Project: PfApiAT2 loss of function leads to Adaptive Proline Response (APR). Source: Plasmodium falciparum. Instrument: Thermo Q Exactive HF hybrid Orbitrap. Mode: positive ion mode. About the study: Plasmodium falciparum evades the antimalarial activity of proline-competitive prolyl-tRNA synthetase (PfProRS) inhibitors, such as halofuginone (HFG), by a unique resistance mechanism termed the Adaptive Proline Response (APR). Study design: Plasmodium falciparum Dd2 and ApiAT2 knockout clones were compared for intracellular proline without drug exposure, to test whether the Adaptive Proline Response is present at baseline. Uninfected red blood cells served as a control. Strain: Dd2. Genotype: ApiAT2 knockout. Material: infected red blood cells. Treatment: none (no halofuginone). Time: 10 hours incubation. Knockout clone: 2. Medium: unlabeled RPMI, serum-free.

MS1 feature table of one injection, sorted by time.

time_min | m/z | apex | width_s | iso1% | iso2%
1.34 | 408.368 | 5.4e5 | 6 | 22 | -
1.34 | 460.293 | 2.7e5 | 8 | 26 | -
1.35 | 380.336 | 3.0e5 | 8 | 22 | -
1.37 | 265.003 | 5.9e5 | 21 | - | -
1.40 | 163.133 | 1.4e6 | 1 | - | -
1.40 | 114.092 | 3.7e5 | 2 | - | -
1.44 | 114.092 | 3.3e5 | 3 | - | -
1.45 | 118.065 | 5.6e5 | 1 | - | -
1.46 | 371.162 | 2.6e5 | 6 | - | -
1.47 | 452.394 | 3.0e5 | 4 | - | -
1.48 | 424.363 | 4.1e5 | 3 | 27 | -
1.48 | 250.987 | 1.6e6 | 22 | 3 | -
1.48 | 118.065 | 6.5e5 | 3 | - | -
1.54 | 214.085 | 3.9e5 | 4 | - | -
1.55 | 74.096 | 1.6e6 | 5 | - | -
1.55 | 230.140 | 6.0e5 | 66 | - | -
1.55 | 429.318 | 3.5e5 | 3 | 23 | -
1.55 | 99.864 | 3.5e5 | 5 | - | -
1.55 | 96.973 | 2.8e5 | 2 | - | -
1.57 | 97.197 | 3.3e5 | 5 | - | -
1.57 | 794.721 | 3.2e5 | 5 | - | -
1.59 | 766.653 | 3.4e5 | 5 | 57 | -
1.60 | 682.596 | 3.5e5 | 4 | 41 | -
1.60 | 702.565 | 2.9e5 | 5 | 47 | -
1.61 | 680.580 | 8.4e5 | 4 | 44 | -
1.61 | 678.565 | 4.3e5 | 5 | 63 | -
1.61 | 70.951 | 9.2e5 | 2 | - | -
1.61 | 654.566 | 7.1e5 | 5 | 45 | -
1.61 | 71.174 | 2.8e5 | 4 | - | -
1.62 | 691.526 | 3.3e5 | 6 | 53 | -
1.62 | 269.226 | 1.2e6 | 4 | 19 | -
1.62 | 73.716 | 7.3e5 | 2 | - | -
1.62 | 671.560 | 4.8e5 | 4 | - | -
1.62 | 670.546 | 3.2e5 | 4 | - | -
1.63 | 666.602 | 6.9e5 | 4 | 46 | -
1.63 | 682.538 | 9.6e5 | 4 | 39 | -
1.63 | 610.183 | 3.6e5 | 4 | 54 | -
1.64 | 669.544 | 7.1e5 | 5 | - | -
1.64 | 667.527 | 6.8e5 | 6 | 47 | -
1.64 | 387.289 | 5.3e5 | 4 | 34 | -
